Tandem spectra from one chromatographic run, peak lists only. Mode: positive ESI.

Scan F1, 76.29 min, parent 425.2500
71.0865 [1%]  89.0604 [2%]  94.0294 [19%]  178.0500 [18%]  191.0817 [5%]  248.2009 [45%]  300.1958 [48%]  304.2277 [4%]
316.1912 [6%]  326.1750 [5%]  330.2041 [1%]  332.2219 [100%]  349.2258 [8%]  358.2009 [25%]  365.2211 [3%]  366.2303 [29%]
379.2378 [3%]  381.2538 [21%]  392.2082 [1%]  393.2171 [42%]  407.2330 [91%]

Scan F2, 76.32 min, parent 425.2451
57.0707 [1%]  89.0600 [3%]  94.0295 [18%]  133.0859 [1%]  178.0499 [19%]  191.0811 [4%]  248.2009 [43%]  300.1959 [48%]
304.2274 [3%]  316.1914 [4%]  326.1749 [6%]  330.2074 [1%]  332.2219 [100%]  349.2269 [7%]  351.2061 [2%]  358.2010 [25%]
365.2225 [2%]  366.2300 [27%]  375.2041 [2%]  379.2369 [3%]  381.2538 [19%]  392.2119 [1%]  393.2171 [55%]  407.2330 [92%]
425.2438 [58%]

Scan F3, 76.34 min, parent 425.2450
57.0708 [1%]  85.1019 [1%]  89.0603 [3%]  94.0294 [23%]  133.0859 [3%]  178.0501 [19%]  191.0813 [6%]  213.0661 [1%]
248.2009 [46%]  300.1960 [53%]  304.2284 [3%]  316.1906 [7%]  326.1745 [5%]  332.2220 [100%]  349.2260 [6%]  351.2073 [1%]
358.2012 [31%]  365.2223 [4%]  366.2302 [32%]  375.2072 [3%]  379.2376 [3%]  381.2537 [21%]  393.2170 [89%]  407.2330 [100%]
425.2438 [80%]

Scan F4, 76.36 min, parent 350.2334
138.0548 [1%]  150.0551 [4%]  198.0756 [1%]  210.0759 [4%]  227.2005 [23%]  258.1853 [2%]  262.2167 [1%]  290.2114 [100%]
350.2324 [48%]

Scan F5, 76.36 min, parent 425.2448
57.0708 [2%]  89.0603 [4%]  94.0294 [10%]  178.0498 [10%]  191.0812 [2%]  213.0663 [1%]  248.2010 [25%]  300.1961 [23%]
304.2284 [1%]  316.1889 [2%]  323.1398 [3%]  326.1754 [2%]  332.2220 [53%]  349.2274 [4%]  358.2013 [14%]  365.2216 [3%]
366.2296 [15%]  375.2077 [4%]  379.2354 [1%]  381.2536 [9%]  393.2171 [100%]  407.2327 [49%]  425.2437 [58%]

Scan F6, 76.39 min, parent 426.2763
130.0503 [3%]  135.0555 [18%]  161.0714 [3%]  163.0501 [4%]  178.1218 [2%]  192.1387 [3%]  206.1542 [3%]  232.2058 [6%]
248.2008 [10%]  260.2008 [21%]  262.2165 [100%]  264.2324 [7%]  272.2007 [6%]  290.2106 [5%]  301.2007 [2%]  316.1912 [4%]
318.2062 [4%]  333.2252 [3%]  376.2398 [1%]  393.2413 [18%]  394.2156 [12%]  408.2657 [56%]

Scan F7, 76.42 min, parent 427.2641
83.0499 [2%]  84.0452 [3%]  88.0400 [2%]  130.0501 [17%]  144.0479 [1%]  162.0220 [7%]  263.2203 [2%]  264.2322 [3%]
266.2480 [1%]  280.2097 [2%]  296.2043 [12%]  298.2197 [100%]  313.1195 [2%]  322.2197 [2%]  350.2143 [2%]  367.2411 [2%]
371.1627 [1%]  385.2514 [1%]  391.2411 [3%]  409.2636 [2%]  427.2618 [7%]

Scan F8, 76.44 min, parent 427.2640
83.0499 [1%]  84.0452 [3%]  88.0402 [2%]  130.0501 [16%]  144.0479 [1%]  156.0479 [1%]  162.0221 [7%]  263.2204 [1%]
264.2321 [3%]  280.2097 [1%]  296.2043 [13%]  298.2198 [100%]  313.1196 [1%]  322.2195 [2%]  350.2143 [2%]  367.2404 [2%]
391.2413 [2%]  409.2594 [2%]  427.2625 [6%]

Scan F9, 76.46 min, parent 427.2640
84.0452 [3%]  88.0401 [2%]  130.0501 [16%]  156.0477 [1%]  162.0220 [6%]  264.2322 [3%]  280.2100 [1%]  296.2043 [14%]
298.2198 [100%]  322.2188 [2%]  350.2148 [2%]  367.2405 [2%]  391.2416 [2%]  409.2544 [1%]  427.2630 [6%]

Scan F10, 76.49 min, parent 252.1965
55.0553 [10%]  57.0709 [10%]  58.0660 [4%]  67.0552 [12%]  69.0708 [8%]  70.0661 [12%]  71.0136 [1%]  71.0863 [4%]
72.0453 [10%]  81.0707 [41%]  83.0864 [14%]  85.1019 [3%]  86.0607 [8%]  93.0707 [1%]  95.0862 [44%]  96.0449 [2%]
97.1018 [9%]  98.0242 [14%]  98.0607 [33%]  107.0859 [1%]  108.0448 [1%]  109.1017 [28%]  112.0398 [21%]  121.1013 [2%]
123.1172 [12%]  133.1008 [1%]  161.0651 [1%]  179.1794 [9%]  182.1909 [4%]  189.1643 [1%]  196.2061 [21%]  206.1902 [2%]
224.2009 [12%]  225.1854 [4%]  234.1847 [2%]  252.1958 [100%]

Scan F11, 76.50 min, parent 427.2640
84.0452 [3%]  88.0400 [3%]  124.0761 [1%]  130.0501 [15%]  156.0476 [1%]  162.0219 [7%]  263.2207 [1%]  264.2322 [3%]
280.2105 [2%]  296.2041 [12%]  298.2198 [100%]  322.2192 [3%]  350.2158 [2%]  367.2401 [2%]  391.2426 [2%]  409.2569 [2%]
427.2647 [5%]

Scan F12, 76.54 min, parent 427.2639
84.0452 [2%]  88.0402 [2%]  130.0501 [18%]  144.0479 [2%]  162.0220 [5%]  262.2169 [3%]  263.2210 [4%]  264.1959 [16%]
264.2262 [1%]  296.2037 [13%]  298.2198 [100%]  350.2135 [1%]  367.2395 [3%]  391.2422 [2%]  409.2637 [4%]  427.2621 [5%]

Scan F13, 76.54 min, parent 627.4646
61.9613 [1%]  95.8613 [1%]  149.9761 [1%]  172.0389 [1%]  175.0867 [1%]  391.2614 [1%]  392.2667 [1%]  400.3215 [1%]
457.2963 [14%]  595.4384 [1%]  609.4522 [25%]  627.4634 [100%]

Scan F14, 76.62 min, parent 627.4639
89.0605 [1%]  391.2640 [1%]  392.2680 [1%]  457.2967 [17%]  609.4520 [23%]  627.4630 [100%]

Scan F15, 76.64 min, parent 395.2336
135.0556 [1%]  147.0553 [2%]  161.0709 [2%]  239.0807 [1%]  241.1586 [1%]  269.1535 [16%]  287.1650 [1%]  349.2273 [6%]
359.2117 [7%]  360.1951 [2%]  377.2221 [100%]  395.2297 [1%]

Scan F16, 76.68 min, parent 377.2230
57.0709 [1%]  68.0502 [1%]  131.0852 [1%]  135.0557 [3%]  135.0666 [1%]  137.9521 [1%]  147.0554 [6%]  148.0640 [1%]
149.0711 [1%]  161.0710 [7%]  185.0964 [1%]  239.0817 [2%]  241.1588 [5%]  251.0819 [1%]  269.1533 [32%]  282.1836 [1%]
287.1649 [2%]  295.1454 [1%]  296.1551 [1%]  304.1591 [1%]  310.1822 [1%]  320.1535 [1%]  321.1591 [1%]  349.2281 [14%]
359.2119 [13%]  360.1955 [2%]  361.6770 [1%]  377.2221 [100%]

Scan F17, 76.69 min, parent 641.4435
63.0348 [1%]  64.0207 [1%]  65.9840 [1%]  74.0637 [2%]  89.1252 [1%]  106.0999 [2%]  189.0663 [7%]  204.0511 [1%]
246.1862 [2%]  341.2198 [2%]  390.2539 [42%]  418.2492 [4%]  422.2462 [2%]  432.2650 [100%]  479.3638 [58%]  609.4137 [9%]
613.4446 [3%]  623.4323 [13%]  641.4421 [96%]

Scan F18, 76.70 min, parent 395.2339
147.0552 [2%]  161.0710 [2%]  239.0820 [1%]  269.1535 [17%]  349.2275 [8%]  359.2112 [7%]  360.1949 [2%]  377.2221 [100%]

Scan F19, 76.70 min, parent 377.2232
68.0507 [1%]  135.0550 [2%]  135.9160 [1%]  145.0994 [1%]  147.0560 [4%]  161.0708 [6%]  228.2082 [1%]  239.0817 [2%]
241.1596 [3%]  258.1848 [2%]  269.1537 [32%]  287.1656 [2%]  296.1518 [2%]  310.1807 [2%]  312.2253 [1%]  320.1518 [2%]
332.2006 [2%]  349.2257 [15%]  359.2099 [13%]  360.1950 [2%]  377.2223 [100%]

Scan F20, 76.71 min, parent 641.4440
65.0897 [1%]  189.0664 [9%]  201.1033 [2%]  246.1860 [2%]  320.9820 [1%]  327.2097 [1%]  339.2104 [1%]  353.2265 [2%]
362.2602 [2%]  390.2544 [35%]  390.3014 [2%]  418.2514 [2%]  432.2652 [100%]  461.3522 [5%]  479.3641 [59%]  596.4194 [1%]
597.4553 [1%]  609.4153 [7%]  613.4446 [3%]  623.4317 [13%]  641.4424 [87%]

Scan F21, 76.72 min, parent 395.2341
135.0550 [1%]  147.0552 [2%]  161.0712 [2%]  239.0813 [1%]  241.1578 [1%]  269.1534 [17%]  282.1860 [1%]  349.2274 [6%]
359.2118 [6%]  360.1951 [2%]  377.2222 [100%]  380.2634 [1%]

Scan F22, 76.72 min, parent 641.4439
163.0866 [1%]  175.0883 [1%]  189.0665 [7%]  267.3293 [1%]  292.1097 [2%]  327.2069 [2%]  327.2430 [1%]  353.2214 [2%]
390.2537 [40%]  418.2483 [4%]  422.2451 [2%]  432.2646 [100%]  453.2294 [2%]  461.3531 [2%]  467.9713 [1%]  468.2525 [2%]
479.3637 [64%]  500.2737 [1%]  594.0154 [1%]  596.4182 [2%]  597.4538 [1%]  609.4163 [4%]  613.4468 [2%]  623.4316 [16%]
641.4420 [89%]

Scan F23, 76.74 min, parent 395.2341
135.0559 [2%]  147.0550 [2%]  161.0707 [2%]  269.1537 [15%]  349.2270 [7%]  359.2117 [7%]  360.1957 [2%]  377.2222 [100%]

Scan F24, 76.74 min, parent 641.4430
189.0663 [7%]  246.1858 [1%]  292.1075 [1%]  327.2087 [1%]  362.2587 [2%]  390.2537 [34%]  418.2487 [4%]  422.2457 [3%]
432.2648 [100%]  461.3537 [3%]  468.2558 [3%]  479.3634 [54%]  596.4211 [2%]  609.4163 [5%]  610.4222 [1%]  613.4456 [3%]
623.4333 [9%]  641.4423 [81%]

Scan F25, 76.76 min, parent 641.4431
189.0670 [7%]  246.1859 [5%]  292.1096 [1%]  353.2213 [1%]  362.2596 [2%]  390.2541 [32%]  418.2503 [5%]  422.2448 [4%]
432.2653 [100%]  461.3543 [3%]  468.2559 [1%]  479.3636 [60%]  581.4218 [1%]  596.4210 [3%]  609.4180 [4%]  613.4446 [3%]
623.4315 [12%]  641.4423 [82%]

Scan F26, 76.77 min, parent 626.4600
57.9348 [1%]  107.0799 [1%]  158.9941 [1%]  278.8113 [2%]  339.3358 [2%]  458.2990 [3%]  471.2734 [20%]  484.2800 [2%]
485.2852 [2%]  486.2991 [89%]  499.3065 [100%]  513.3254 [7%]  523.9937 [2%]  541.3578 [7%]  555.3698 [10%]  569.3828 [3%]
583.4007 [10%]  611.4322 [22%]

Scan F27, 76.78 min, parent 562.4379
58.0499 [1%]  102.9317 [1%]  163.0867 [2%]  175.0869 [1%]  189.0668 [11%]  232.2065 [1%]  246.1873 [2%]  262.2148 [1%]
301.2270 [1%]  325.2284 [3%]  343.2378 [48%]  400.3576 [68%]  408.2668 [7%]  419.1074 [1%]  544.4259 [67%]  562.4374 [100%]

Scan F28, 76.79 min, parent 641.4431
189.0657 [8%]  246.1852 [4%]  292.1083 [1%]  327.2055 [1%]  353.2196 [1%]  384.3624 [1%]  390.2537 [42%]  417.2387 [1%]
418.2488 [5%]  422.2448 [3%]  432.2649 [100%]  453.2250 [1%]  461.3503 [4%]  468.2543 [1%]  479.3636 [62%]  491.4535 [1%]
569.3806 [1%]  596.4245 [1%]  609.4178 [6%]  613.4428 [3%]  623.4324 [14%]  641.4418 [79%]

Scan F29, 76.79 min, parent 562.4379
75.0630 [1%]  163.0869 [2%]  189.0657 [11%]  212.7529 [1%]  232.2074 [4%]  246.1862 [2%]  301.2283 [5%]  316.2644 [1%]
343.2378 [49%]  366.9522 [1%]  382.3516 [2%]  400.3576 [68%]  408.2679 [2%]  458.0396 [1%]  481.2073 [1%]  512.3956 [2%]
513.4096 [1%]  544.4265 [71%]  562.4375 [100%]

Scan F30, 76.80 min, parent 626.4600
108.8789 [1%]  113.1055 [1%]  183.0145 [1%]  242.1828 [1%]  267.8308 [1%]  408.6683 [1%]  440.0442 [1%]  458.3016 [6%]
471.2755 [9%]  484.2855 [1%]  485.2912 [1%]  486.2997 [43%]  499.3073 [44%]  513.3240 [4%]  541.3514 [1%]  555.3679 [3%]
569.3854 [4%]  583.4021 [6%]  597.4170 [1%]  611.4310 [11%]  626.4511 [100%]

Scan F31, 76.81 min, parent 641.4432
189.0667 [8%]  246.1851 [2%]  390.2542 [37%]  418.2484 [5%]  422.2459 [4%]  432.2649 [100%]  451.3664 [1%]  453.2295 [1%]
461.3547 [4%]  468.2527 [4%]  479.3636 [59%]  581.4214 [2%]  596.4182 [2%]  597.4603 [1%]  606.4675 [1%]  609.4139 [6%]
610.4197 [1%]  613.4451 [5%]  623.4315 [14%]  641.4423 [80%]

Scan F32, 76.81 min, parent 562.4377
115.9099 [1%]  141.9146 [1%]  163.0865 [1%]  175.0874 [2%]  189.0660 [12%]  194.2483 [1%]  232.2070 [4%]  246.1859 [2%]
262.2175 [1%]  273.7411 [1%]  301.2290 [2%]  301.6800 [1%]  325.2271 [2%]  343.2379 [51%]  372.3621 [1%]  376.2478 [1%]
382.3486 [1%]  400.3574 [71%]  402.2558 [1%]  408.2652 [5%]  530.4144 [1%]  544.4260 [68%]  562.4368 [100%]

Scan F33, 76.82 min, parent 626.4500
61.0507 [1%]  89.0607 [1%]  188.8495 [1%]  231.0044 [1%]  411.2373 [1%]  457.2952 [1%]  458.3010 [7%]  471.2764 [5%]
485.2958 [1%]  486.2996 [24%]  499.3072 [28%]  513.3237 [1%]  541.3552 [1%]  555.3694 [2%]  569.3835 [1%]  583.4008 [4%]
611.4332 [8%]  626.4510 [100%]

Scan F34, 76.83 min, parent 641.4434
89.0606 [2%]  98.0488 [2%]  99.9344 [1%]  119.9728 [2%]  189.0668 [4%]  390.2545 [34%]  422.2450 [2%]  432.2653 [94%]
468.2550 [3%]  479.3638 [61%]  573.1956 [2%]  581.4140 [2%]  609.4187 [7%]  623.4313 [15%]  641.4420 [100%]

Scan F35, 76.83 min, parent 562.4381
163.0865 [3%]  175.0875 [1%]  189.0659 [12%]  232.2069 [3%]  246.1856 [3%]  262.2169 [1%]  274.2183 [1%]  301.2286 [4%]
302.2467 [1%]  316.2639 [1%]  325.2283 [3%]  343.2380 [50%]  358.3472 [1%]  372.3635 [1%]  382.3471 [3%]  400.3575 [69%]
402.2575 [1%]  408.2648 [6%]  512.4030 [1%]  513.4098 [1%]  544.4261 [72%]  562.4370 [100%]

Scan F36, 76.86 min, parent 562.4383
95.0860 [1%]  163.0872 [3%]  175.0864 [1%]  189.0661 [12%]  218.1910 [1%]  232.2063 [4%]  246.1858 [3%]  262.2171 [1%]
301.2279 [3%]  316.2622 [1%]  325.2276 [2%]  343.2379 [52%]  358.3451 [1%]  382.3484 [3%]  400.3577 [70%]  408.2663 [6%]
512.4005 [2%]  544.4263 [69%]  562.4371 [100%]

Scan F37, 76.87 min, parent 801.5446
132.8602 [3%]  173.1173 [3%]  181.0410 [3%]  334.1564 [3%]  466.3500 [4%]  552.3374 [4%]  726.5061 [7%]  742.5065 [49%]
756.5172 [5%]  757.5272 [56%]  769.5176 [100%]  801.5436 [95%]

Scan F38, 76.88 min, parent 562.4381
163.0869 [2%]  175.0865 [1%]  189.0659 [12%]  232.2063 [3%]  246.1853 [2%]  262.2159 [1%]  274.2160 [1%]  301.2282 [3%]
316.2640 [1%]  325.2263 [1%]  343.2381 [55%]  358.3462 [1%]  382.3480 [2%]  400.3575 [68%]  402.2525 [1%]  408.2639 [5%]
512.4035 [1%]  530.4167 [1%]  544.4263 [66%]  562.4370 [100%]

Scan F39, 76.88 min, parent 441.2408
81.0708 [3%]  89.0606 [7%]  95.0863 [2%]  106.0293 [60%]  121.0653 [2%]  133.1013 [6%]  147.1177 [2%]  161.0351 [2%]
166.0497 [3%]  175.0504 [7%]  189.1639 [7%]  199.1485 [2%]  201.0297 [8%]  207.0769 [11%]  207.1754 [10%]  211.0867 [3%]
217.1593 [9%]  233.0559 [16%]  235.1691 [6%]  335.2115 [7%]  336.2223 [2%]  351.2419 [19%]  353.1487 [2%]  353.2220 [3%]
363.2059 [26%]  367.1650 [5%]  381.2156 [15%]  391.2013 [19%]  395.2324 [43%]  399.2267 [2%]  408.2603 [3%]  409.2124 [23%]
413.2435 [3%]  423.2280 [100%]  427.2218 [10%]  441.2374 [54%]

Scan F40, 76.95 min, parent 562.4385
163.0867 [2%]  189.0661 [12%]  212.0600 [1%]  232.2061 [4%]  246.1844 [3%]  264.9684 [1%]  301.2273 [4%]  316.2632 [1%]
325.2272 [1%]  343.2377 [49%]  358.3483 [1%]  382.3475 [4%]  400.3571 [65%]  408.2665 [7%]  513.4089 [1%]  544.4263 [73%]
562.4367 [100%]

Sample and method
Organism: Streptomyces coelicolor
Acquired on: Diones UltiMate 3000
Study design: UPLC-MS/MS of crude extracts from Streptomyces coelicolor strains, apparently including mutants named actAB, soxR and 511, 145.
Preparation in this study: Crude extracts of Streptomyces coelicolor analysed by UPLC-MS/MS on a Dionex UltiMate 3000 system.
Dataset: Streptomyces data August 2019
Tags: Streptomyces
Accession: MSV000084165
